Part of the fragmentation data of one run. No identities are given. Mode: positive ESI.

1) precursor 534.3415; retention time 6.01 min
Main peaks: 534.3371,133.0842
Other peaks: 532.3707,532.3260,531.8522,531.3356,523.3415,439.7501,439.2456,378.3480,221.1336,199.1215,188.1000,177.1102,155.1010,89.0581,85.0998,80.0543

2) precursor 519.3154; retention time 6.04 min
Main peaks: 519.3145,227.2000
Other peaks: 517.3723,517.3026,516.8038,516.2993,473.1791,472.1795,454.1709,449.1630,431.1476,413.1494,411.1251,395.1298,228.2048,177.1117,133.0837,89.0601

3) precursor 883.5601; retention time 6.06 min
Main peaks: 883.5609
Other peaks: 881.5710,880.5987,880.5349,879.6176,683.3893,228.2024,227.1986

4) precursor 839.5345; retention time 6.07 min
Main peaks: 839.5344
Other peaks: 837.5560,836.5786,835.5793,835.5179,228.2023,227.2002,133.0849,89.0592

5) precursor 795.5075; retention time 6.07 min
Main peaks: 795.5078
Other peaks: 793.5245,792.5532,791.5545,729.9355,595.3359,228.2036,227.2042,184.0698

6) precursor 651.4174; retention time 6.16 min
Main peaks: 651.4094,649.4449
Other peaks: 649.3077,648.9345,648.4277,648.4001,648.0638,640.4221,397.2473,312.2386,265.1629,243.1518,221.1350,177.1125,133.0846,124.0821,89.0584,85.0994

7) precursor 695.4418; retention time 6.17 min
Main peaks: 695.4369,693.4707
Other peaks: 692.9569,692.4257,685.4562,684.9483,684.4528,265.1605,221.1408,199.1242,184.0740,182.0564,177.1109,155.0988,133.0839,117.0913,89.0595,85.1015

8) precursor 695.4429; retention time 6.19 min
Main peaks: 695.4377,693.4693,692.9618
Other peaks: 692.4224,684.9543,684.4523,333.1840,315.2861,309.1938,265.1614,243.1510,221.1396,177.1088,144.0760,133.0844,131.0717,99.1157,89.0592

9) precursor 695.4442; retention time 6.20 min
Main peaks: 695.4387,693.4661
Other peaks: 692.9597,692.4263,684.9518,684.4421,604.3698,309.1895,265.1618,243.1501,221.1388,199.1234,177.1098,166.0881,155.0996,133.0849,89.0601,85.1000

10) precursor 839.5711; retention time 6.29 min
Main peaks: 839.5701
Other peaks: 837.6146,837.5563,837.4757,836.6195,835.6171,472.2660

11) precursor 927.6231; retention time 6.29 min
Main peaks: 927.6231
Other peaks: 925.6083,924.6743,923.6644,923.0203,282.2752,177.1093

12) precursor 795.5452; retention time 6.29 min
Main peaks: 795.5433
Other peaks: 793.5273,792.5449,791.5844,645.8790,645.3669,184.0711,133.0852,89.0613
